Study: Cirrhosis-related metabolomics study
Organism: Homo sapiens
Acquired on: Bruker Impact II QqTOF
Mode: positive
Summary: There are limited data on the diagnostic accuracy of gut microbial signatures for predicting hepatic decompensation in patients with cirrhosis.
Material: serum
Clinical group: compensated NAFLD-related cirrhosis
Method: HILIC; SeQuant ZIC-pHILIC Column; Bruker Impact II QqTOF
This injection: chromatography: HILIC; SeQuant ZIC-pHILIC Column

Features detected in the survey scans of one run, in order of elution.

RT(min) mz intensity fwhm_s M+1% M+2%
5.51 780.539 2.1e3 30 - -
5.51 850.590 1.9e3 24 - -
5.51 833.576 1.9e3 27 - -
5.51 853.592 1.8e3 33 - -
5.51 809.560 1.8e3 27 52 -
5.51 794.554 1.8e3 21 67 -
5.51 743.515 1.6e3 35 - -
5.51 777.543 1.6e3 53 - -
5.51 827.573 1.6e3 27 78 69
5.51 789.549 1.6e3 38 71 -
5.51 862.598 1.6e3 30 - -
5.51 801.559 1.5e3 21 69 -
5.51 770.535 1.4e3 36 - -
5.51 721.505 1.4e3 47 - -
5.51 816.566 1.4e3 27 - -
5.51 746.022 1.4e3 32 - -
5.51 719.167 1.4e3 29 - -
5.51 792.216 1.3e3 27 - -
5.51 792.371 1.3e3 24 - -
5.51 785.044 1.3e3 27 84 -
5.51 853.788 1.3e3 35 - -
5.51 736.509 1.3e3 47 - -
5.51 780.041 1.3e3 21 87 -
5.51 766.532 1.2e3 18 - -
5.51 743.686 1.2e3 44 - -
5.51 914.636 1.2e3 27 - -
5.51 738.844 1.2e3 41 - -
5.51 877.010 1.2e3 32 - -
5.51 848.388 1.1e3 27 - -
5.51 741.516 1.1e3 33 - -
5.51 883.009 1.1e3 15 - -
5.51 859.195 1.1e3 38 - -
5.51 804.723 1.1e3 18 - -
5.51 757.866 1.1e3 47 103 -
5.51 733.680 1.1e3 38 125 -
5.51 702.485 1.1e3 50 - -
5.51 787.383 1.1e3 35 120 -
5.51 785.210 1.1e3 38 105 -
5.51 729.174 1.1e3 32 - -
5.51 848.588 1.0e3 24 - -
5.51 856.793 1.0e3 15 - -
5.51 777.873 1.0e3 24 - -
5.51 772.868 9.9e2 47 - -
5.51 929.644 9.8e2 18 - -
5.51 920.636 9.6e2 18 - -
5.51 798.352 9.5e2 33 - -
5.51 782.211 9.1e2 24 140 -
5.51 926.642 9.0e2 21 - -
5.51 803.953 8.5e2 41 - -
5.51 882.810 7.8e2 30 - -
5.56 841.454 2.5e3 12 - -
5.61 996.683 8.4e2 18 - -
5.71 467.323 2.4e3 9 - -
5.71 560.335 2.0e3 21 - -
5.71 548.370 1.6e3 58 - -
5.71 562.351 1.5e3 29 - -
5.71 569.344 1.3e3 35 - -
5.71 206.081 1.3e3 15 - -
5.71 478.330 1.2e3 52 - -
5.71 509.339 1.1e3 26 - -
5.71 87.044 5.6e2 12 - -
5.76 954.585 2.3e3 61 - -
5.76 456.307 1.7e3 85 - -
5.76 959.633 1.4e3 24 81 -
5.76 440.313 9.7e2 20 - -
5.76 502.293 8.8e2 35 - -
5.76 892.567 5.9e2 18 - -
5.81 527.382 2.5e3 88 - -
5.81 506.362 1.1e3 86 47 -
5.81 587.360 8.3e2 29 - -
5.86 958.613 1.7e3 67 - -
5.86 956.600 1.7e3 58 51 -
5.86 470.316 9.1e2 49 - -
5.86 588.374 8.7e2 20 - -
5.86 125.070 7.8e2 43 - -
5.86 574.356 7.7e2 17 - -
5.86 602.346 6.7e2 23 - -
5.86 314.277 5.9e2 26 - -
5.86 433.236 5.0e2 17 - -
5.86 497.607 4.1e2 20 - -
5.91 412.255 2.3e3 82 - -
5.91 421.272 1.1e3 87 - -
5.91 960.621 1.0e3 32 - -
5.91 601.337 9.2e2 40 - -
5.91 79.075 8.6e2 62 - -
5.91 155.009 8.1e2 62 - -
5.91 360.101 7.2e2 34 - -
5.91 978.579 7.2e2 38 82 -
5.91 905.572 6.4e2 61 - -
5.91 583.327 5.5e2 18 - -
5.95 584.340 1.9e3 35 52 -
5.95 586.356 1.6e3 29 - -
5.95 955.588 1.2e3 65 - -
5.95 121.121 9.3e2 26 - -
5.95 626.359 8.0e2 26 - -
5.95 173.020 6.8e2 40 - -
5.95 176.071 6.5e2 18 - -
5.95 609.401 6.1e2 53 - -
5.95 338.275 3.6e2 23 - -
6.00 313.274 2.0e3 85 - -
